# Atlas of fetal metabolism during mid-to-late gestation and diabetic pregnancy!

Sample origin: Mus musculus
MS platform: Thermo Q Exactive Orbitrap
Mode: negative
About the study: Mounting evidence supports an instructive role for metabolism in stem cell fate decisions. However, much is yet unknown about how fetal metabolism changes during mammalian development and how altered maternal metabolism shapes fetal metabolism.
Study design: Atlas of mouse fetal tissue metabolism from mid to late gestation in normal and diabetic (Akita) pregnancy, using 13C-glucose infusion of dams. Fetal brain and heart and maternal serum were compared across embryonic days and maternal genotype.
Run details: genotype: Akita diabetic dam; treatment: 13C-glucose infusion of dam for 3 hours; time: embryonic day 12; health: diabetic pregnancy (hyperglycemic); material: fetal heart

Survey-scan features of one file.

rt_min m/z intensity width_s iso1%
7.57 490.145 3.0e4 50 -
7.57 121.013 2.8e4 22 -
7.57 231.005 2.8e4 160 -
7.62 220.073 1.5e5 22 -
7.62 471.103 1.5e5 22 -
7.62 182.987 9.0e4 72 -
7.62 286.005 8.2e4 28 27
7.62 453.072 5.2e4 13 -
7.62 165.074 5.1e4 25 -
7.62 569.185 4.6e4 13 -
7.62 292.023 3.4e4 16 -
7.62 165.046 3.1e4 16 -
7.62 295.093 2.9e4 19 -
7.62 497.146 2.8e4 16 -
7.67 326.108 1.5e5 22 -
7.67 599.162 1.2e5 16 23
7.67 328.115 9.7e4 16 -
7.67 327.111 8.8e4 16 -
7.67 328.057 8.2e4 19 -
7.67 332.128 7.8e4 16 -
7.67 293.042 7.3e4 16 -
7.67 286.076 7.2e4 22 -
7.67 271.060 6.5e4 16 -
7.67 596.151 6.2e4 13 -
7.67 183.029 5.8e4 32 -
7.67 573.125 4.9e4 16 -
7.67 286.188 4.4e4 13 -
7.67 236.022 4.1e4 32 -
7.67 218.029 3.9e4 60 -
7.67 182.996 3.0e4 50 -
7.67 71.515 2.6e4 16 -
7.72 264.108 1.7e5 25 -
7.72 146.037 1.7e5 22 -
7.72 263.008 1.3e5 22 -
7.72 146.091 1.3e5 13 -
7.72 147.041 1.1e5 13 -
7.72 324.093 7.1e4 28 -
7.72 579.146 4.1e4 13 -
7.72 308.041 3.9e4 19 -
7.72 237.091 2.9e4 614 -
7.78 307.114 1.8e5 28 -
7.78 151.061 1.1e5 19 -
7.78 282.028 1.0e5 31 -
7.78 341.107 8.9e4 25 -
7.78 290.062 7.8e4 28 -
7.78 292.066 6.7e4 22 27
7.78 130.999 5.7e4 22 -
7.78 306.057 5.6e4 13 -
7.78 308.097 5.5e4 19 -
7.78 521.130 5.5e4 13 -
7.78 146.036 4.9e4 22 -
7.78 302.054 4.9e4 31 -
7.78 306.094 4.8e4 16 -
7.78 272.088 4.7e4 37 -
7.78 306.014 4.5e4 18 -
7.78 309.101 4.0e4 15 -
7.78 386.129 3.5e4 19 -
7.78 302.098 3.3e4 19 -
7.78 96.976 3.2e4 101 -
7.78 292.096 3.1e4 16 -
7.83 145.997 1.8e5 18 -
7.83 173.008 1.6e5 69 -
7.83 489.141 1.5e5 21 -
7.83 135.038 1.3e5 9 -
7.83 475.144 1.2e5 21 -
7.83 146.050 1.1e5 28 -
7.83 293.098 1.0e5 31 -
7.83 146.067 9.2e4 25 -
7.83 148.045 8.9e4 15 -
7.83 162.956 7.3e4 919 -
7.83 294.101 7.2e4 18 -
7.83 144.065 5.8e4 34 -
7.83 244.014 5.8e4 31 -
7.83 357.132 5.8e4 28 -
7.83 152.001 5.4e4 31 -
7.83 147.000 5.2e4 18 -
7.83 361.100 5.1e4 15 -
7.83 472.135 5.0e4 18 -
7.83 96.970 5.0e4 34 -
7.83 148.003 4.8e4 15 -
7.83 96.977 4.4e4 31 -
7.83 146.028 4.2e4 18 -
7.83 296.108 3.4e4 18 -
7.83 243.061 3.2e4 12 -
7.83 244.022 3.2e4 44 -
7.83 498.146 3.1e4 21 -
7.83 105.018 3.0e4 133 -
7.83 259.041 2.9e4 12 -
7.83 185.080 2.2e4 362 -
7.88 175.023 1.6e5 21 -
7.88 168.026 1.5e5 28 -
7.88 104.061 1.3e5 25 -
7.88 204.050 1.2e5 21 -
7.88 258.038 8.1e4 18 -
7.88 96.958 7.2e4 15 -
7.88 317.087 6.8e4 25 -
7.88 295.104 6.7e4 21 -
7.88 316.083 5.6e4 25 -
7.88 170.033 5.2e4 28 -
7.88 169.030 4.8e4 28 -
